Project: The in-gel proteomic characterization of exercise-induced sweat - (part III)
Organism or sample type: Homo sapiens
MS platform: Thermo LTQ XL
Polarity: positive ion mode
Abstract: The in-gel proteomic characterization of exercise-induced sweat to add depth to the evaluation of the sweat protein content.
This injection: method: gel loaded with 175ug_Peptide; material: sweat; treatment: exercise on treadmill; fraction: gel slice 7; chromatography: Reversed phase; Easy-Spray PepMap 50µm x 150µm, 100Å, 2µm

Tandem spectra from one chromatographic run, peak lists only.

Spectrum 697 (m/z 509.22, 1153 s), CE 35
491.02 <9999>; 438.24 <8251>; 491.98 <4843>; 424.03 <4467>;
490.20 <2107>; 414.98 <2012>; 268.12 <1810>; 499.69 <1776>;
437.04 <1116>; 395.06 <860>

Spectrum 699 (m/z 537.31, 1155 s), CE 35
519.28 <9999>; 477.30 <4831>; 381.21 <1797>; 520.29 <554>

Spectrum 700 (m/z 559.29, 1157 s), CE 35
499.32 <9999>; 440.27 <1389>; 540.81 <1055>; 517.25 <1044>;
541.53 <1029>; 479.29 <678>; 542.44 <538>; 428.30 <427>;
464.94 <312>; 521.23 <306>

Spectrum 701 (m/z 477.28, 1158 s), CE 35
458.88 <9999>; 236.16 <5790>; 247.12 <4953>; 459.77 <4834>;
442.29 <4221>; 406.26 <3520>; 335.23 <2389>; 460.66 <2036>;
347.22 <2033>; 382.92 <1936>

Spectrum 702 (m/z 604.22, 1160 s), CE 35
585.85 <9999>; 544.22 <8769>; 568.23 <4902>; 543.35 <3593>;
508.27 <3342>; 586.91 <2571>; 509.68 <2414>; 567.43 <1835>;
550.15 <1767>; 489.76 <1224>

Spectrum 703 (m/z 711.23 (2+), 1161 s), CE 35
692.72 <9999>; 693.54 <9569>; 596.75 <7475>; 597.48 <6801>;
651.29 <6767>; 691.23 <3066>; 674.79 <2903>; 694.31 <2486>;
616.68 <2167>; 650.49 <2044>

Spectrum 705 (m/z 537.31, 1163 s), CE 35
519.30 <9999>; 477.28 <4582>; 381.30 <1874>; 520.25 <583>

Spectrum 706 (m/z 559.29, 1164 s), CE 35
499.28 <9999>; 541.12 <1561>; 440.30 <1300>; 479.33 <707>;
517.28 <663>; 542.16 <578>; 464.89 <352>; 219.10 <323>;
428.29 <323>

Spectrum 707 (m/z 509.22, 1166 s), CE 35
491.06 <9999>; 438.27 <7392>; 424.18 <3901>; 492.08 <3264>;
490.18 <1515>; 414.61 <1203>; 267.91 <1183>; 437.17 <1141>;
415.96 <984>; 464.55 <926>

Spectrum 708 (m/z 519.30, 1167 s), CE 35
477.29 <9999>; 500.74 <6142>; 501.55 <2193>; 424.82 <973>;
425.95 <685>; 483.13 <664>; 447.29 <458>; 405.99 <418>;
509.71 <413>; 475.17 <410>

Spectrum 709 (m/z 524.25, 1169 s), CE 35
505.91 <9999>; 506.79 <5742>; 496.28 <3496>; 505.22 <3308>;
430.80 <2881>; 487.83 <2429>; 409.91 <2301>; 429.93 <2101>;
396.17 <1991>; 412.19 <1786>

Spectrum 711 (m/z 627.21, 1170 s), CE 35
591.36 <9999>; 608.40 <3950>; 590.41 <3029>; 609.07 <2763>;
609.80 <2223>; 532.93 <1598>; 512.91 <1592>; 567.40 <1448>;
606.69 <1069>; 617.35 <767>

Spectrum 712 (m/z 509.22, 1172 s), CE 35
491.05 <9999>; 438.34 <5551>; 424.18 <5136>; 492.10 <4917>;
490.24 <2580>; 414.86 <2213>; 437.30 <1457>; 472.81 <1451>;
395.02 <1349>; 268.19 <1269>

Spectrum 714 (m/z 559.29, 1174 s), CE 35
499.26 <9999>; 541.06 <1416>; 440.24 <1243>; 517.37 <995>;
542.11 <743>; 479.26 <669>; 219.15 <387>; 500.26 <320>

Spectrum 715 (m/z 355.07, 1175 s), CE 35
266.95 <9999>; 336.95 <3540>; 285.16 <1289>; 337.99 <744>;
354.87 <592>; 284.47 <536>; 336.30 <524>; 338.97 <523>;
260.99 <371>; 327.09 <320>

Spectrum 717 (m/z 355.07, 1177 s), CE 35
267.04 <9999>; 337.07 <4509>; 285.03 <1490>; 336.27 <995>;
354.77 <713>; 260.99 <574>; 334.77 <455>; 338.93 <353>;
345.64 <346>; 311.06 <304>

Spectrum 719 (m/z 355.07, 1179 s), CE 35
267.05 <9999>; 336.84 <4287>; 285.12 <978>; 284.52 <823>;
261.07 <612>; 354.72 <529>; 339.05 <400>; 337.82 <362>

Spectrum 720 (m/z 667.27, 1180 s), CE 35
553.21 <9999>; 649.00 <6088>; 569.32 <1063>; 572.87 <839>;
658.00 <822>; 631.02 <796>; 647.25 <608>; 657.25 <552>;
551.13 <454>; 648.04 <431>

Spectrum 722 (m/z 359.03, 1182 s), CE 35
340.85 <9999>; 341.85 <995>; 358.93 <988>; 329.28 <726>;
264.90 <600>; 330.89 <477>; 279.01 <476>; 350.20 <469>;
339.00 <446>; 314.38 <441>

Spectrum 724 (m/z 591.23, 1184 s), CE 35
531.33 <9999>; 573.03 <3767>; 530.72 <1900>; 546.25 <1550>;
496.87 <1120>; 554.77 <1071>; 573.93 <1055>; 547.23 <754>;
477.10 <538>; 553.48 <523>

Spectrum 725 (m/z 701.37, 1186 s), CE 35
683.35 <9999>; 641.33 <3591>; 545.28 <991>; 682.42 <983>;
681.25 <952>; 586.96 <774>; 607.94 <587>; 684.46 <547>;
607.16 <538>; 665.53 <434>

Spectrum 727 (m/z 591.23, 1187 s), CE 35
531.21 <9999>; 573.50 <2099>; 572.68 <2007>; 546.25 <1439>;
530.48 <1196>; 547.28 <910>; 496.82 <760>; 476.78 <649>;
555.30 <402>; 553.61 <388>

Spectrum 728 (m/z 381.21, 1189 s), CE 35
282.22 <9999>; 362.97 <6630>; 364.02 <3095>; 264.16 <2744>;
362.36 <1780>; 179.09 <1515>; 380.82 <1061>; 286.88 <1055>;
339.95 <804>; 247.19 <748>

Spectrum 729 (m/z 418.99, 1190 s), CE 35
400.97 <9999>; 400.28 <3723>; 324.96 <2746>; 375.10 <1045>;
418.91 <991>; 403.05 <954>; 305.03 <938>; 382.36 <936>;
401.80 <926>; 398.88 <902>

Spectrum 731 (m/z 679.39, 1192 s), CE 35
662.36 <9999>; 660.81 <4853>; 661.41 <3979>; 619.20 <2966>;
497.44 <2783>; 659.28 <2610>; 564.96 <2280>; 643.30 <2066>;
226.19 <1738>; 645.40 <1705>

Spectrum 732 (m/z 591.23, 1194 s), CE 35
531.25 <9999>; 530.63 <2348>; 572.66 <2162>; 573.39 <2012>;
546.49 <1131>; 496.81 <1011>; 553.17 <644>; 547.46 <529>;
555.29 <431>; 476.93 <355>

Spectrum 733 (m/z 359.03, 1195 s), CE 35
340.87 <9999>; 341.99 <666>; 359.12 <550>; 329.35 <495>;
339.03 <451>; 315.04 <395>; 269.10 <393>; 270.04 <381>;
330.82 <378>; 350.22 <368>

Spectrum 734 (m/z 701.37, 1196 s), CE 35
683.69 <9999>; 682.72 <4914>; 641.42 <4582>; 665.17 <1260>;
586.81 <1151>; 681.27 <1032>; 545.39 <984>; 640.73 <838>;
606.73 <613>; 674.32 <505>

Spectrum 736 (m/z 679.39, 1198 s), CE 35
662.34 <9999>; 661.14 <7382>; 659.18 <2369>; 497.47 <2324>;
643.14 <2256>; 564.84 <1948>; 619.51 <1891>; 645.50 <1539>;
226.16 <1471>; 523.49 <1166>

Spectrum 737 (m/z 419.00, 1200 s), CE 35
401.06 <9999>; 400.38 <5668>; 324.87 <3684>; 401.94 <1606>;
418.64 <1102>; 410.46 <1092>; 402.98 <1000>; 382.10 <975>;
348.36 <766>; 375.26 <712>

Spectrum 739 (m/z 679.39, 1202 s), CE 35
662.41 <9999>; 660.82 <5703>; 661.68 <4682>; 643.02 <3142>;
645.37 <2651>; 619.38 <2475>; 564.87 <2364>; 497.41 <2126>;
659.32 <2059>; 226.17 <1734>

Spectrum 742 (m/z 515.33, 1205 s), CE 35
498.38 <9999>; 481.27 <6420>; 257.13 <5810>; 175.09 <5058>;
480.32 <4397>; 242.10 <3830>; 497.23 <3513>; 341.20 <1929>;
274.15 <1927>; 368.16 <1256>

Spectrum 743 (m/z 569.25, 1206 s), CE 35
509.14 <9999>; 551.13 <2497>; 550.22 <637>; 552.04 <436>;
454.94 <397>

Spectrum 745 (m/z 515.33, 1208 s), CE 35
498.27 <9999>; 481.33 <6010>; 257.14 <5317>; 175.04 <4448>;
480.40 <4287>; 242.14 <4050>; 497.23 <3808>; 341.17 <1813>;
274.20 <1693>; 224.94 <1240>

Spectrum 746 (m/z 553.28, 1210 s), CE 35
493.27 <9999>; 536.25 <3278>; 422.20 <2878>; 535.01 <2290>;
518.22 <1516>; 438.32 <1289>; 516.99 <351>; 458.89 <343>;
511.25 <324>; 534.23 <320>

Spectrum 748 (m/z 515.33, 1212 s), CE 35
498.27 <9999>; 257.18 <6616>; 481.35 <5473>; 175.12 <4675>;
480.37 <4506>; 242.02 <4055>; 497.22 <3713>; 274.20 <1683>;
341.30 <1521>; 368.18 <1193>

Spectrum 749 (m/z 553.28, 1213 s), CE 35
493.24 <9999>; 536.13 <3174>; 422.23 <2629>; 534.99 <1885>;
518.43 <1330>; 438.36 <1200>; 511.34 <574>; 534.21 <500>;
458.91 <382>; 482.34 <352>

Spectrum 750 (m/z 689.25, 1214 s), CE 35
575.29 <9999>; 629.15 <3562>; 671.15 <2981>; 553.47 <517>;
515.28 <516>; 569.22 <481>; 669.77 <352>; 595.84 <345>;
594.79 <314>; 652.90 <311>

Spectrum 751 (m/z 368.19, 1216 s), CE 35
349.88 <9999>; 325.21 <5322>; 350.94 <4387>; 324.17 <4087>;
326.85 <2734>; 210.07 <1720>; 349.27 <1470>; 297.26 <1077>;
182.09 <944>; 351.90 <938>

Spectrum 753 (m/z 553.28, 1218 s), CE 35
493.26 <9999>; 536.14 <3203>; 422.22 <2245>; 534.93 <1572>;
518.23 <1411>; 438.38 <1378>; 534.22 <555>; 511.30 <416>;
509.20 <353>; 459.02 <334>

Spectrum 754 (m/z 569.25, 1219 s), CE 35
509.24 <9999>; 551.09 <3215>; 508.41 <1466>; 550.26 <702>;
551.95 <651>; 454.97 <401>

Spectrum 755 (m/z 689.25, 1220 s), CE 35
575.49 <9999>; 629.19 <3674>; 670.75 <3164>; 574.89 <2386>;
671.60 <1255>; 553.36 <918>; 653.09 <753>; 515.23 <602>;
595.84 <562>; 672.47 <443>

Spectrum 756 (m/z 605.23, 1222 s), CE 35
569.19 <9999>; 544.08 <7636>; 587.02 <6948>; 587.76 <4980>;
568.19 <4672>; 508.05 <4511>; 586.38 <3276>; 545.15 <2939>;
509.23 <1731>; 550.12 <1534>

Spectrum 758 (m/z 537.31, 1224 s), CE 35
519.25 <9999>; 477.26 <4587>; 381.22 <2014>; 520.25 <644>

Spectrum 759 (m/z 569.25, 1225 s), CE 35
509.31 <9999>; 551.14 <2719>; 508.40 <1244>; 550.36 <744>;
454.90 <554>; 551.99 <502>; 327.97 <337>

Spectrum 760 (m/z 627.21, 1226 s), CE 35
591.33 <9999>; 608.94 <7748>; 590.45 <3142>; 608.08 <2174>;
512.96 <1640>; 567.25 <1367>; 609.96 <1327>; 532.88 <1125>;
581.08 <845>; 617.64 <839>

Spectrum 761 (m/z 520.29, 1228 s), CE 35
477.34 <9999>; 501.90 <2395>; 478.41 <1881>; 502.82 <1504>;
501.18 <1007>; 426.98 <659>; 483.82 <471>; 425.92 <375>;
405.84 <321>; 503.53 <320>

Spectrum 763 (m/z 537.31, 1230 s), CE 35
519.43 <9999>; 477.31 <5424>; 381.25 <2313>; 518.79 <2081>;
520.37 <640>

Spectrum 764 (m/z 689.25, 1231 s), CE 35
575.17 <9999>; 629.24 <2912>; 671.19 <2319>; 670.51 <2087>;
515.42 <587>; 672.11 <507>; 628.18 <470>; 653.35 <420>;
553.40 <372>; 595.68 <359>

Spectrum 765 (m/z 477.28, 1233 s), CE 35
459.05 <9999>; 442.28 <4592>; 460.07 <3984>; 236.15 <3559>;
247.22 <3071>; 458.45 <2949>; 406.33 <2829>; 382.90 <2671>;
362.98 <2634>; 443.40 <2027>

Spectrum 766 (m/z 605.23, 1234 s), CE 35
587.03 <9999>; 569.28 <7089>; 544.22 <6088>; 568.21 <5327>;
588.05 <4641>; 508.35 <2729>; 490.85 <2352>; 545.13 <2258>;
586.22 <2093>; 595.20 <2024>

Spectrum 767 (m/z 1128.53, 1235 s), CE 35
513.31 <9999>; 1110.62 <6327>; 1110.00 <1053>; 999.44 <443>

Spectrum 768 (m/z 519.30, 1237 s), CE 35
477.32 <9999>; 500.69 <5986>; 501.60 <4575>; 475.34 <4111>;
476.34 <1666>; 509.94 <1155>; 425.00 <1086>; 425.90 <613>;
483.07 <612>; 459.15 <562>

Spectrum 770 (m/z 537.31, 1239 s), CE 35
519.36 <9999>; 477.30 <5419>; 381.22 <2165>; 518.69 <1932>;
520.33 <564>

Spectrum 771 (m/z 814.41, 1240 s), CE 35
513.44 <9999>; 796.33 <612>; 699.83 <352>; 628.41 <346>

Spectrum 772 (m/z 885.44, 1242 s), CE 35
513.43 <9999>; 866.85 <648>; 867.65 <507>; 771.07 <378>;
848.93 <368>; 628.33 <332>

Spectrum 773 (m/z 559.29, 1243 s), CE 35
499.30 <9999>; 541.06 <2214>; 440.30 <1230>; 542.18 <947>;
517.34 <935>; 479.25 <731>; 539.19 <491>; 428.31 <444>;
464.78 <395>; 524.45 <334>

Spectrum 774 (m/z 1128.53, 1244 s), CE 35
513.38 <9999>; 1110.59 <7446>; 1109.92 <1224>; 999.61 <788>;
1092.40 <441>

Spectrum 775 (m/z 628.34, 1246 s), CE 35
513.35 <9999>; 609.85 <1146>; 610.58 <564>; 592.28 <400>;
591.50 <397>

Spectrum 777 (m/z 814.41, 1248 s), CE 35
513.43 <9999>; 795.92 <565>; 699.78 <380>; 628.46 <347>
